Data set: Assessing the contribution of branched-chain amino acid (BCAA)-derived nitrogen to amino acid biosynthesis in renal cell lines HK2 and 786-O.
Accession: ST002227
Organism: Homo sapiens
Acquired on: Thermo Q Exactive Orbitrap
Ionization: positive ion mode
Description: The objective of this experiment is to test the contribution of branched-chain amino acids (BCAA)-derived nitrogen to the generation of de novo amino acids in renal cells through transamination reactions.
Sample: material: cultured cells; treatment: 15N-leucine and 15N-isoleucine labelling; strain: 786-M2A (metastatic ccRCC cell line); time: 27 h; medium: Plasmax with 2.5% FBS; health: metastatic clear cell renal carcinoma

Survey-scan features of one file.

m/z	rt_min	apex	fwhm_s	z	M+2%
215.138	5.10	8.8e4	36	-	-
227.078	5.12	9.4e5	23	1	-
88.075	5.12	7.0e5	22	-	-
216.066	5.12	5.6e5	79	-	-
144.080	5.12	5.4e5	21	1	-
130.065	5.12	3.9e5	30	-	-
243.052	5.12	2.9e5	21	-	-
206.094	5.12	2.7e5	17	-	-
246.094	5.12	2.3e5	18	-	-
191.081	5.12	9.3e4	12	-	-
142.065	5.12	9.2e4	18	-	-
280.164	5.14	2.2e5	90	-	-
475.131	5.14	1.8e5	17	-	-
315.157	5.16	2.7e5	19	-	-
177.054	5.18	2.3e5	261	-	-
355.024	5.18	1.6e5	28	-	-
611.183	5.18	1.3e5	73	1	-
109.101	5.18	1.1e5	40	-	-
187.999	5.18	1.1e5	62	-	-
141.113	5.21	1.1e6	10	-	-
160.094	5.21	2.3e5	5	-	-
158.083	5.21	1.9e5	4	-	-
157.076	5.21	1.6e5	9	-	-
175.086	5.21	1.5e5	19	-	-
333.188	5.25	1.0e5	80	-	-
270.180	5.25	1.0e5	49	-	-
159.065	5.27	8.7e4	64	-	-
172.133	5.29	1.2e5	36	-	-
139.086	5.29	1.0e5	75	-	-
200.200	5.29	1.0e5	75	-	-
88.050	5.29	1.0e5	59	-	-
127.050	5.31	1.6e5	45	-	-
144.927	5.31	9.9e4	30	-	-
217.068	5.33	4.1e5	22	-	-
112.050	5.33	2.3e5	23	-	-
283.164	5.33	1.2e5	41	-	-
142.153	5.33	1.1e5	10	-	-
168.123	5.33	9.6e4	46	-	-
139.050	5.36	1.3e5	18	-	-
430.070	5.36	1.0e5	19	-	-
202.921	5.36	8.6e4	22	-	-
136.075	5.38	8.4e5	10	-	-
88.075	5.38	7.0e5	15	-	-
309.203	5.38	2.5e5	58	-	-
266.074	5.38	1.7e5	22	-	-
129.102	5.38	1.5e5	40	-	-
122.081	5.38	1.2e5	41	-	-
103.086	5.38	9.2e4	66	-	-
104.107	5.40	9.6e4	31	-	-
180.044	5.42	1.6e5	86	-	-
218.110	5.42	9.4e4	85	-	-
274.909	5.44	1.4e5	26	-	-
348.989	5.44	9.4e4	28	-	-
134.117	5.44	9.2e4	35	-	-
142.166	5.44	9.1e4	8	-	-
350.986	5.46	9.2e4	42	-	-
128.143	5.48	7.6e5	5	-	-
168.946	5.48	1.4e5	38	-	-
199.180	5.48	9.8e4	61	-	-
148.096	5.51	3.9e5	31	-	-
105.074	5.51	2.9e5	111	-	-
316.187	5.51	1.0e5	23	-	-
111.117	5.53	1.2e6	77	-	-
250.118	5.53	8.5e4	95	-	-
98.984	5.55	5.6e5	6	-	-
127.139	5.61	9.3e5	5	-	-
173.092	5.61	2.8e5	51	-	-
79.021	5.61	1.1e5	88	-	-
203.052	5.61	9.5e4	14	-	-
100.112	5.63	1.0e6	95	-	-
88.075	5.63	6.3e5	12	-	-
203.138	5.63	2.3e5	29	-	-
118.081	5.63	1.7e5	10	-	-
261.159	5.63	1.4e5	29	-	-
174.038	5.63	1.1e5	10	-	-
348.028	5.63	1.0e5	33	-	-
206.146	5.63	8.7e4	50	-	-
335.157	5.66	2.9e5	145	-	-
125.130	5.68	1.2e6	8	1	-
264.158	5.68	1.6e5	60	-	-
164.066	5.68	1.2e5	59	-	-
257.074	5.70	2.4e5	15	-	-
395.355	5.70	9.9e4	64	-	-
446.083	5.72	2.2e5	22	-	-
202.042	5.72	1.4e5	15	-	-
180.101	5.72	1.2e5	73	-	-
213.159	5.72	9.0e4	6	-	-
159.112	5.74	5.5e5	23	-	-
126.131	5.74	4.9e5	14	-	-
118.082	5.74	3.0e5	18	-	-
212.084	5.74	2.8e5	24	-	-
118.089	5.74	2.4e5	15	-	-
210.092	5.74	1.6e5	13	-	-
120.090	5.74	1.5e5	20	-	-
118.092	5.74	1.4e5	15	-	-
118.099	5.74	1.3e5	20	-	-
212.108	5.74	1.1e5	12	-	-
96.080	5.74	9.7e4	19	-	-
84.044	5.76	1.1e6	10	-	-
224.127	5.76	1.1e5	17	-	-
